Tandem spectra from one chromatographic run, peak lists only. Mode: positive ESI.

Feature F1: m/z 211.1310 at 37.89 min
120.951=100; 105.073=73; 123.082=48; 115.040=47; 122.100=45; 129.057=38; 155.054=36; 122.069=33; 170.103=32; 195.939=32; 141.042=30; 146.076=28; 130.929=28; 122.949=26; 108.968=21; 161.065=21; 140.059=21; 121.970=19; 116.049=18; 122.158=17; 127.029=17; 105.125=15

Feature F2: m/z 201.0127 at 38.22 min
102.928=100; 100.929=94; 113.961=90; 108.040=50; 116.974=42; 121.036=39; 125.062=35; 111.987=34; 124.954=30; 132.087=28; 144.971=24; 102.961=22; 118.924=22; 106.067=21; 102.991=20; 101.141=19; 122.990=19; 114.139=18; 144.079=17; 125.104=16; 100.978=16; 121.953=16

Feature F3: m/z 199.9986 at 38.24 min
100.930=100; 128.042=56; 114.943=55; 120.961=42; 142.062=34; 114.973=31; 117.049=30; 103.048=28; 102.093=28; 126.028=28; 109.068=27; 132.078=27; 123.079=26; 116.913=22; 132.931=21; 100.974=21; 115.049=19; 129.068=18; 135.094=18; 108.035=18; 108.052=15; 129.094=15

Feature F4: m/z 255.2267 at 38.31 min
100.930=100; 172.954=88; 144.968=86; 120.956=68; 102.921=58; 112.968=55; 116.992=54; 152.065=53; 178.874=51; 121.944=50; 107.081=47; 191.065=42; 140.958=41; 168.867=40; 127.007=40; 122.949=33; 154.068=30; 170.091=30; 122.092=30; 118.927=29; 105.062=28; 152.997=28

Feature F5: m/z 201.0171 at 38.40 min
100.933=100; 128.053=68; 115.047=62; 155.067=55; 158.093=43; 143.091=41; 108.043=39; 131.924=38; 116.973=30; 122.985=28; 121.093=24; 131.026=23; 190.836=20; 158.172=18; 179.785=17; 106.947=16; 101.923=15; 187.071=15; 136.987=15; 146.091=15; 155.148=14; 131.977=14

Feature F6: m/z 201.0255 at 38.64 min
108.047=100; 133.047=55; 103.954=48; 100.938=43; 100.956=43; 107.960=42; 129.012=31; 109.046=25; 122.942=21; 160.104=21; 113.962=21; 143.149=21; 106.953=18; 101.035=17; 148.868=17; 108.098=15; 118.918=14; 198.181=14; 130.072=14; 162.054=12; 168.914=12

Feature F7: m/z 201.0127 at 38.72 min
100.928=100; 100.948=77; 109.041=30; 118.921=30; 101.040=29; 100.975=28; 118.964=27; 105.062=25; 101.944=23; 128.056=23; 119.056=22; 120.951=21; 142.112=21; 114.979=19; 124.943=14; 115.051=13; 109.066=13; 105.085=12; 101.090=10; 123.872=10; 128.919=10; 134.960=10

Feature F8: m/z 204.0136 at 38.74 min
102.980=100; 100.927=91; 134.057=67; 134.887=56; 102.947=41; 144.080=37; 151.053=36; 147.065=35; 145.082=31; 103.847=30; 112.962=29; 133.094=28; 116.038=28; 100.989=27; 123.056=27; 128.042=21; 134.123=21; 162.076=21; 144.135=20; 121.893=20; 120.161=19; 130.014=19

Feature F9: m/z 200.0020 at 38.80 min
115.049=100; 106.085=68; 106.967=66; 123.081=59; 102.036=53; 130.064=52; 188.094=40; 122.972=33; 191.957=33; 110.069=27; 114.007=25; 114.978=22; 123.127=20; 108.056=20; 135.865=16; 122.055=16; 131.030=15; 194.984=15; 148.009=14; 114.041=14; 197.236=14; 100.889=13

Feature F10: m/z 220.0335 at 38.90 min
107.051=100; 140.042=72; 135.045=64; 131.075=62; 130.043=62; 145.083=58; 160.095=57; 129.062=54; 121.039=50; 116.981=49; 130.897=47; 102.999=46; 165.074=40; 161.074=36; 134.092=34; 121.957=33; 118.048=33; 139.025=32; 118.923=31; 158.096=30; 115.045=30; 202.127=29

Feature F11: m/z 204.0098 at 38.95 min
151.052=100; 100.934=93; 130.064=76; 107.080=74; 131.079=68; 131.937=57; 178.071=52; 151.083=45; 145.087=39; 116.980=39; 120.075=39; 118.064=37; 176.051=27; 100.967=27; 105.061=25; 133.079=25; 102.028=24; 121.086=22; 107.932=21; 126.083=18; 118.085=18; 161.147=18

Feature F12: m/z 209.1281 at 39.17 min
134.892=100; 102.996=52; 149.059=51; 116.993=48; 118.918=42; 121.084=41; 103.962=36; 102.033=33; 102.907=28; 132.894=27; 111.079=26; 140.044=23; 108.086=23; 193.031=22; 169.072=22; 140.070=15; 134.997=15; 134.091=15; 121.117=15; 101.973=15; 149.094=15; 134.928=14

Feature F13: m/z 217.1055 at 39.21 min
118.925=100; 145.086=59; 122.943=52; 113.977=42; 140.953=37; 126.998=36; 142.905=33; 134.921=31; 118.951=30; 112.974=25; 158.068=25; 120.953=23; 132.878=23; 127.027=22; 145.125=21; 108.920=20; 122.982=19; 132.911=18; 116.067=18; 154.067=18; 100.963=15; 145.154=15

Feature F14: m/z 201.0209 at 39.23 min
105.071=100; 113.959=55; 100.929=50; 118.064=44; 109.073=42; 106.070=38; 121.041=36; 122.942=35; 131.048=34; 134.059=30; 134.900=29; 121.079=26; 145.072=24; 152.877=23; 132.898=20; 113.994=20; 119.967=20; 129.055=19; 108.972=18; 160.114=18; 184.814=18; 118.103=16

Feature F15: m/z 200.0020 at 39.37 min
108.040=100; 122.942=78; 100.933=70; 173.163=66; 102.935=54; 155.067=50; 108.970=50; 128.046=47; 100.965=45; 129.058=42; 130.978=41; 105.076=41; 124.089=39; 123.082=37; 114.942=33; 155.088=32; 114.968=30; 116.045=29; 129.100=24; 115.045=23; 103.962=23; 136.895=23

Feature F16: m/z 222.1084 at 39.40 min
100.929=100; 108.052=87; 103.054=85; 140.051=56; 103.001=50; 134.095=49; 116.991=48; 107.050=47; 167.072=45; 160.115=43; 130.031=37; 119.047=36; 121.087=34; 151.062=32; 139.052=32; 118.040=32; 166.059=29; 152.057=26; 114.993=25; 119.008=23; 118.914=22; 176.062=21

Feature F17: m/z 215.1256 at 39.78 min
122.943=100; 133.924=64; 113.950=48; 110.971=46; 100.949=43; 120.953=42; 123.081=29; 140.948=28; 102.014=28; 133.029=27; 131.934=26; 146.905=25; 112.957=24; 138.993=23; 102.032=23; 153.057=23; 113.977=22; 112.992=21; 115.961=20; 109.098=19; 204.806=19; 172.064=19

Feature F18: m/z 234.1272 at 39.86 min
134.897=100; 130.893=33; 100.927=31; 130.965=29; 136.925=28; 114.948=26; 148.900=25; 146.091=24; 116.982=24; 158.100=22; 121.085=21; 173.120=21; 152.916=20; 148.953=17; 102.995=17; 109.064=16; 130.920=14; 166.059=14; 105.065=13; 131.062=13; 139.053=13; 135.924=12

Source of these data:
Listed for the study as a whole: rat, mouse
Acquired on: 6530 QTOF/MS
Preparation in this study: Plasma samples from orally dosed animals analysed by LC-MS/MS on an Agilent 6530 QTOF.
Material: plasma
Time: 1 h
Dataset: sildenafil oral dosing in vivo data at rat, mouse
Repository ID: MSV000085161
